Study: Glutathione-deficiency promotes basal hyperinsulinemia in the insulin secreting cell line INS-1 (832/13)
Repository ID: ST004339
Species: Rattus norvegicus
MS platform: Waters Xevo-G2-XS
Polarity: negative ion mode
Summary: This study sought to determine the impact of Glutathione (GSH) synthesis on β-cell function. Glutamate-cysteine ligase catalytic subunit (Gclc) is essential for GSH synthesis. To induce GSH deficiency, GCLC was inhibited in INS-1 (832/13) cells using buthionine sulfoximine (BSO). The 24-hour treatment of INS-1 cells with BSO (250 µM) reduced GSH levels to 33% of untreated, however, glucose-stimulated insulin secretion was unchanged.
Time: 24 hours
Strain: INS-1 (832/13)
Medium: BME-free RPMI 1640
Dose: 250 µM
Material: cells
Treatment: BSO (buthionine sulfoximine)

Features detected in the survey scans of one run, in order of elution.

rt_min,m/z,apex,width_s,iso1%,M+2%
1.45,108.044,1.6e4,9,-,-
1.45,354.051,5.3e3,12,-,-
1.46,475.320,2.0e4,6,25,9
1.46,248.973,1.5e4,73,-,-
1.46,832.601,6.0e3,11,39,-
1.51,163.018,5.1e3,7,-,-
1.52,337.235,9.5e3,63,-,-
1.55,799.558,7.3e3,4,-,-
1.55,823.565,6.2e3,3,-,-
1.56,270.208,9.2e3,4,-,-
1.56,341.085,7.8e3,14,-,-
1.56,232.925,5.6e4,19,-,-
1.57,165.057,2.2e4,3,-,-
1.58,662.476,5.8e3,30,-,-
1.58,365.266,5.0e3,64,-,-
1.59,747.518,4.9e4,7,-,-
1.59,157.086,1.8e4,16,-,-
1.59,234.920,6.7e3,5,-,-
1.59,269.246,5.2e3,3,-,-
1.60,254.905,1.2e4,6,-,-
1.60,181.024,6.6e3,103,-,-
1.60,183.102,6.3e3,6,-,-
1.60,282.251,5.1e3,25,-,-
1.60,342.087,5.7e4,5,14,-
1.60,332.058,2.8e4,6,13,35
1.60,552.321,8.5e3,7,34,-
1.60,298.079,5.0e3,5,-,-
1.61,434.025,2.9e4,6,22,14
1.61,341.269,2.3e4,6,-,-
1.61,333.207,2.1e4,4,22,-
1.61,356.049,6.0e4,7,18,9
1.61,281.247,2.8e4,28,-,-
1.61,398.095,1.9e4,8,-,-
1.61,378.084,8.8e3,6,-,-
1.61,107.035,7.8e3,8,-,-
1.61,187.133,6.9e3,6,-,-
1.61,846.608,5.7e3,6,-,-
1.62,593.170,6.9e3,4,-,-
1.62,264.157,4.8e4,7,-,-
1.62,242.458,1.4e4,4,-,-
1.62,265.153,1.1e4,3,-,-
1.62,310.162,1.0e4,8,-,-
1.62,225.150,7.1e3,4,-,-
1.62,269.249,5.8e3,13,-,-
1.62,719.485,5.5e3,8,-,-
1.63,324.178,1.0e4,8,-,-
1.63,363.250,5.9e3,10,24,-
1.63,721.480,5.5e3,7,-,-
1.64,265.149,1.1e4,9,-,-
1.64,292.060,6.1e3,30,-,-
1.64,335.164,5.4e3,21,-,-
1.65,314.927,7.4e3,14,22,34
1.66,214.913,1.9e4,12,-,-
1.66,234.923,8.4e3,7,-,-
1.66,211.096,6.0e3,10,-,-
1.66,256.962,2.7e4,29,-,-
1.66,254.908,1.4e4,5,-,-
1.66,233.923,1.1e4,13,-,-
1.66,292.891,8.4e3,13,-,-
1.68,721.486,5.7e3,8,-,-
1.70,769.557,6.8e3,12,-,-
1.72,235.121,2.1e4,13,-,-
1.73,122.071,4.7e3,17,-,-
1.75,235.118,2.1e4,3,-,-
1.75,301.104,5.3e3,3,-,-
1.77,159.101,6.1e3,14,-,-
1.77,214.072,2.4e4,115,-,-
1.77,247.119,6.4e3,26,-,-
1.77,881.612,5.6e3,12,-,-
1.78,203.031,1.2e4,25,-,-
1.78,254.908,8.0e3,6,-,-
1.78,879.595,5.8e3,25,-,-
1.78,207.124,5.2e3,25,-,-
1.78,265.046,8.2e3,4,-,-
1.78,233.923,5.5e3,5,-,-
1.79,780.553,6.2e3,24,-,-
1.79,301.108,5.4e3,27,-,-
1.80,824.549,6.9e3,39,54,-
1.80,851.568,5.3e3,19,-,-
1.80,189.016,4.7e3,23,-,-
1.83,751.532,5.0e3,6,-,-
1.85,829.578,6.3e3,18,-,-
1.85,718.535,6.4e3,4,-,-
1.87,763.517,1.2e4,8,-,-
1.87,736.499,7.5e3,17,49,-
1.88,772.578,5.6e3,17,-,-
1.89,814.557,7.9e3,25,-,-
1.89,508.275,5.3e3,13,-,-
1.89,212.339,9.1e3,86,-,-
1.89,265.149,8.0e3,3,-,-
1.89,557.285,7.0e3,19,28,-
1.90,800.547,6.3e3,18,62,-
1.90,233.926,6.0e3,3,-,-
1.91,256.962,1.8e4,9,-,-
1.91,556.276,9.5e3,11,-,-
1.95,555.272,3.1e4,15,-,-
1.95,531.271,1.6e4,15,27,-
1.95,234.923,4.7e3,20,-,-
1.95,232.925,3.9e4,5,-,-
1.95,498.288,2.9e4,21,-,-
1.96,265.146,7.8e3,3,-,-
1.97,232.922,3.9e4,3,-,-
1.98,499.291,7.7e3,21,-,-
1.98,533.286,8.8e3,19,-,-
2.00,165.066,1.2e4,49,-,-
2.00,511.300,1.3e4,15,-,-
2.01,254.905,8.6e3,25,-,-
2.01,265.149,7.9e3,9,-,-
2.01,250.144,4.8e3,4,-,-
2.02,233.923,5.2e3,8,-,-
2.02,178.985,8.1e3,4,-,-
2.03,228.159,4.5e4,10,12,-
2.05,823.569,7.9e3,4,-,-
2.05,799.558,6.6e3,3,-,-
2.05,849.580,5.4e3,9,-,-
2.05,775.545,5.4e3,3,-,-
2.05,233.926,5.0e3,6,-,-
2.07,391.285,2.2e4,14,26,5
2.08,507.272,2.9e4,24,25,-
2.09,483.271,3.2e4,21,-,-
2.09,505.255,6.3e3,16,33,-
2.10,137.986,1.3e4,10,-,-
2.11,173.117,6.7e3,18,-,-
2.11,256.962,1.7e4,8,-,-
2.11,484.274,7.1e3,23,-,-
2.11,814.553,6.0e3,4,-,-
2.12,158.060,9.0e3,37,-,-
2.12,266.107,8.9e3,10,-,-
2.14,264.157,1.5e4,3,-,-
2.14,871.600,4.9e3,8,-,-
2.15,481.256,2.6e4,20,24,-
2.15,227.093,6.4e3,10,-,-
2.15,310.161,4.7e3,3,-,-
2.16,204.049,6.1e3,6,-,-
2.18,902.594,8.9e3,7,53,-
2.18,233.923,5.2e3,4,-,-
2.19,906.624,1.1e4,5,52,-
2.19,904.605,9.8e3,5,51,-
2.20,256.958,1.4e4,3,-,-
2.20,920.629,8.1e3,4,56,52
2.20,918.617,7.6e3,4,62,-
2.20,834.595,5.4e3,7,-,-
2.20,890.594,3.5e4,3,48,-
2.20,876.577,2.7e4,3,51,-
2.20,253.032,8.0e3,7,-,-
2.20,810.572,5.6e3,4,49,-
2.20,231.976,5.2e3,7,-,-
2.21,772.531,6.7e4,3,55,-
2.21,878.594,4.3e4,4,47,-
2.21,880.608,3.0e4,5,43,-
2.21,928.607,1.1e4,4,57,-
2.21,930.624,9.4e3,5,50,30
2.21,888.574,6.1e3,3,56,-
2.21,892.608,5.4e4,3,47,-
2.21,760.509,6.0e3,3,-,-
2.21,874.568,5.9e3,5,80,-
2.22,774.541,6.8e4,4,42,-
2.22,894.618,3.7e4,4,43,44
2.22,821.585,1.7e4,6,63,-
2.22,808.585,1.6e4,4,47,-
2.22,807.574,1.1e4,4,-,-
2.22,926.604,5.6e3,8,60,-
2.22,200.128,5.6e3,10,-,-
2.22,948.596,5.1e3,4,67,-
2.22,850.562,7.2e4,2,45,-
2.22,862.563,8.7e3,3,51,-
2.22,848.560,8.2e3,3,-,-
2.22,849.578,6.8e3,4,-,-
2.22,313.238,5.9e3,9,23,-
2.22,833.599,5.8e3,8,-,-
2.23,719.466,1.2e4,4,-,-
2.23,779.554,8.0e3,11,-,-
2.23,469.362,5.1e3,4,34,-
2.23,170.081,5.1e3,10,-,-
2.23,528.272,1.9e4,14,34,-
2.23,147.065,1.1e4,14,-,-
2.23,736.505,8.0e3,5,62,-
2.24,721.484,4.9e4,4,-,-
2.24,780.556,4.0e4,3,43,-
2.24,838.564,3.7e4,3,48,-
2.24,824.550,2.4e4,3,47,-
2.24,823.567,9.0e3,5,-,-
2.24,857.608,7.3e3,5,-,-
2.24,922.588,6.7e3,3,65,52
2.24,798.598,5.9e3,3,-,-
2.24,755.486,5.6e3,9,-,-
2.24,695.466,2.6e4,4,42,-
2.24,720.493,1.7e4,2,-,-
2.24,256.962,1.4e4,3,-,-
2.24,766.823,1.2e4,4,-,-
2.25,836.549,6.4e3,5,50,-
2.25,255.235,6.3e4,1,-,-
2.25,752.538,1.6e4,4,-,-
2.25,782.569,1.3e4,4,40,-
2.25,858.619,6.8e3,5,-,-
2.25,217.004,6.7e3,3,-,-
2.26,725.515,3.2e4,4,-,-
2.26,265.146,6.3e3,2,-,-
2.26,784.587,2.0e4,3,40,-
2.26,812.544,1.9e4,3,50,-
2.26,754.540,1.8e4,4,-,-
2.26,847.603,1.6e4,7,-,-
2.26,798.530,1.1e4,3,-,-
2.27,726.515,2.7e4,4,41,-
2.27,741.527,1.5e4,6,-,-
2.27,799.547,6.8e3,4,-,-
2.27,693.448,6.3e3,7,60,-
2.27,814.560,3.7e4,3,41,-
2.27,756.555,3.5e4,4,38,-
2.27,786.517,1.9e4,3,52,-
2.27,822.578,1.0e4,4,-,-
2.27,848.552,8.6e3,3,-,-
2.27,834.529,7.5e3,6,39,-
2.27,237.093,5.4e3,2,-,-
2.28,697.482,3.4e4,4,70,-
2.28,800.545,2.1e4,3,-,-
2.29,699.497,5.8e4,5,-,-
2.29,760.497,3.3e4,3,40,-
2.29,669.449,9.6e3,4,-,-
2.29,753.469,8.8e3,4,-,-
2.29,898.578,5.5e3,2,67,-
2.29,758.571,3.5e4,4,-,-
2.29,728.525,3.2e4,4,38,-
2.29,821.577,2.0e4,5,-,-
2.29,775.537,2.0e4,3,-,-
2.29,801.560,1.4e4,4,-,-
2.29,732.492,1.0e4,5,39,-
2.29,744.831,8.0e3,2,-,-
2.29,818.882,6.9e3,2,-,-
2.29,900.595,6.5e3,4,61,-
2.29,685.482,5.9e3,4,-,-
2.29,480.307,5.5e3,6,-,-
2.29,886.578,4.9e3,7,55,-
2.29,687.491,4.9e3,3,-,-
2.30,714.507,5.9e4,6,40,-
2.30,700.499,4.4e4,4,31,-
2.30,740.522,4.3e4,6,-,-
2.30,736.493,3.9e4,3,42,-
2.30,673.479,3.1e4,4,34,8
2.30,755.485,1.1e4,5,-,-
2.30,419.255,6.2e3,6,24,-
2.30,730.540,5.9e4,3,36,-
2.30,790.843,1.3e4,2,-,-
2.30,773.547,1.1e4,3,-,-
2.30,872.563,9.2e3,3,-,-
2.30,552.272,8.3e3,15,32,-
2.30,858.546,5.3e3,3,50,49
2.30,659.464,5.2e3,5,-,-
2.30,670.458,4.9e3,6,-,-
2.31,671.467,6.0e4,4,48,-
2.31,716.794,1.0e4,3,-,-
2.31,704.463,8.7e3,3,47,-
2.31,713.444,8.6e3,3,-,-
2.31,231.979,5.8e3,3,-,-
2.31,687.482,5.3e3,2,-,-
2.31,645.450,2.6e4,5,38,10
2.31,727.456,1.4e4,3,-,-
2.31,265.049,1.0e4,4,-,-
2.31,667.432,8.0e3,5,42,-
2.32,702.509,2.0e4,4,33,-
2.32,734.491,4.9e3,6,-,-
2.32,643.436,9.0e3,4,47,-
2.33,688.493,4.4e4,3,34,-
2.33,341.268,1.0e4,3,22,-
2.33,237.093,5.1e3,3,-,-
2.33,674.478,8.4e3,4,-,-
2.34,704.521,7.0e3,3,-,-
2.34,690.508,3.9e4,3,31,8
2.35,141.016,1.4e4,56,-,-
2.35,712.491,9.0e3,7,-,-
2.36,329.189,5.3e3,11,23,-
2.36,736.510,1.3e4,3,42,-
2.36,662.477,8.8e3,3,36,-
2.36,231.976,5.5e3,3,-,-
2.37,169.990,9.7e3,6,-,-
2.37,686.479,7.3e3,7,-,-
2.37,221.031,5.3e3,15,-,-
2.38,126.001,3.0e4,6,-,-
2.38,237.090,5.6e3,2,-,-
2.38,191.973,6.6e3,6,-,-
2.39,256.962,1.9e4,6,-,-
2.39,251.994,6.2e3,6,-,-
2.40,773.579,4.8e3,14,-,-
2.40,172.958,6.5e4,47,-,-
2.40,196.993,3.4e4,58,13,-
2.40,76.969,2.7e4,49,-,-
2.40,119.015,2.1e4,60,-,-
2.40,254.905,1.0e4,15,-,-
2.40,217.001,8.5e3,5,-,-
2.40,176.979,7.5e3,24,-,-
2.41,154.946,6.7e4,60,-,-
2.41,233.923,6.6e3,6,-,-
2.41,232.925,4.3e4,34,-,-
2.41,155.945,6.2e3,35,-,-
2.42,228.159,2.9e4,4,-,-
2.42,173.957,6.2e3,46,-,-
2.42,234.923,5.3e3,16,-,-
2.42,174.954,5.2e3,44,-,-
2.43,178.983,1.0e4,62,-,-
2.43,194.938,4.7e3,16,-,-
2.44,236.993,1.7e4,28,-,-
2.45,217.004,8.5e3,7,-,-
2.46,256.962,1.5e4,2,-,-
2.46,688.552,7.9e3,4,25,-
2.47,202.026,6.7e3,30,-,-
2.48,759.567,1.6e4,12,43,-
2.48,187.009,7.9e3,36,22,-
2.50,209.045,1.8e4,5,-,-
2.50,156.027,7.0e3,5,-,-
2.51,264.090,6.9e3,6,-,-
2.51,237.093,5.4e3,2,-,-
2.52,107.035,2.5e4,7,-,-
2.52,134.314,2.2e4,4,-,-
2.52,713.560,8.0e3,17,45,-
2.53,201.025,3.5e4,31,-,-
2.53,236.989,1.7e4,5,-,-
2.53,265.146,5.9e3,3,-,-
2.53,252.091,3.1e4,6,-,-
2.53,243.061,1.3e4,6,14,-
2.53,251.088,1.3e4,5,-,-
2.53,761.581,1.3e4,10,-,-
2.53,642.485,7.3e3,12,44,18
2.53,493.348,6.7e3,11,33,-
2.53,787.595,5.0e3,14,-,-
2.54,256.962,1.5e4,3,-,-
2.54,908.568,4.9e3,15,-,-
2.54,222.977,4.8e3,18,-,-
2.55,614.456,1.4e4,9,39,-
2.55,747.564,1.1e4,11,-,-
2.55,616.469,1.0e4,9,34,-
2.55,910.583,6.9e3,11,-,-
2.55,640.470,4.7e3,10,56,-
2.56,492.345,2.7e4,10,-,-
2.56,176.978,6.9e3,7,-,-
2.56,478.329,5.1e3,10,29,-
2.56,762.577,5.0e3,4,-,-
2.57,952.592,6.4e3,15,50,-
2.57,950.579,6.3e3,16,55,-
2.57,139.063,1.2e4,3,-,-
2.57,279.040,7.1e3,3,-,-
2.58,288.070,1.8e4,4,-,-
2.58,287.066,8.0e3,5,-,-
2.58,279.036,7.3e3,3,-,-
2.58,258.918,5.7e3,4,23,-
2.58,290.064,5.8e3,4,-,-
2.59,685.530,5.4e4,6,34,-
2.59,687.544,3.7e4,7,37,9
2.59,266.802,7.8e3,3,-,-
2.59,270.797,7.6e3,3,-,-
2.59,509.288,7.6e3,2,-,-
2.60,268.799,1.2e4,3,-,-
2.60,490.330,7.1e3,8,-,-
2.60,735.522,3.1e4,4,41,-
2.60,737.533,3.1e4,4,41,29
2.60,794.549,1.7e4,9,45,34
2.60,820.563,7.6e3,11,52,-
2.60,248.079,6.0e3,6,-,-
2.60,542.336,5.9e3,4,34,-
2.60,673.527,5.0e3,8,42,-
2.61,248.973,1.5e4,63,-,-
2.61,766.525,1.5e4,8,49,35
2.61,792.539,9.0e3,10,48,-
2.61,816.534,5.3e3,11,60,-
2.61,723.514,5.0e3,5,-,-
2.61,522.271,4.8e3,8,34,-
2.61,659.513,1.3e4,5,40,-
2.61,709.505,9.9e3,4,42,36
2.61,928.593,8.3e3,15,48,-
2.61,134.893,6.0e3,31,-,-
2.62,398.103,1.9e4,29,-,-
2.62,92.926,1.1e4,27,-,-
2.62,926.577,9.4e3,16,54,-
2.62,119.042,7.4e3,5,-,-
2.62,155.910,5.7e3,4,-,-
2.62,818.546,5.2e3,10,-,-
2.62,924.563,7.9e3,15,54,-
2.63,464.315,5.5e4,11,23,-
2.63,514.305,1.5e4,7,26,36
2.63,137.986,2.8e4,14,-,-
2.63,140.047,1.5e4,5,-,-
2.63,265.146,5.4e3,19,-,-
2.63,519.149,4.8e3,3,29,-
2.64,497.166,1.9e4,4,27,14
2.64,166.017,2.7e4,14,6,-
2.64,159.844,9.0e3,27,-,-
2.65,900.563,5.1e3,16,49,33
2.65,313.095,5.0e4,6,-,-
2.65,310.093,3.7e4,6,-,-
2.65,302.066,3.0e4,7,14,29
2.66,450.299,7.2e3,11,32,-
2.66,266.996,8.5e3,3,-,-
2.66,309.090,8.3e3,6,-,-
2.66,409.306,6.3e3,2,-,-
2.66,423.103,4.9e3,5,-,-
2.67,416.071,1.0e4,4,-,-
2.67,415.072,8.0e3,5,-,-
2.67,313.238,7.8e3,4,23,-
2.67,555.273,2.5e4,2,-,-
2.67,178.841,6.9e3,30,-,-
2.68,252.940,8.7e3,30,20,-
